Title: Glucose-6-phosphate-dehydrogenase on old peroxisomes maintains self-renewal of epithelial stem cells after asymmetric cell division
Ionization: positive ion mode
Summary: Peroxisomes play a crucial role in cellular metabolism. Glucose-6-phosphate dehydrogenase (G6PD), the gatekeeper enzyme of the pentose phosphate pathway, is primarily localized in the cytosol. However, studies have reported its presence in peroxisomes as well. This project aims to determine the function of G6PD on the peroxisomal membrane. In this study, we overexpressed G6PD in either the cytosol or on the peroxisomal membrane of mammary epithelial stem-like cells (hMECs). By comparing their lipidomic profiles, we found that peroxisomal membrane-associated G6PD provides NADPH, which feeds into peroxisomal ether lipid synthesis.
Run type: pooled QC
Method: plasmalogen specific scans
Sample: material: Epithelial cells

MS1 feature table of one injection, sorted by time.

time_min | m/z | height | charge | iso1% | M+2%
0.42 | 761.600 | 4.0e5 | - | - | -
0.69 | 789.600 | 9.2e4 | - | - | -
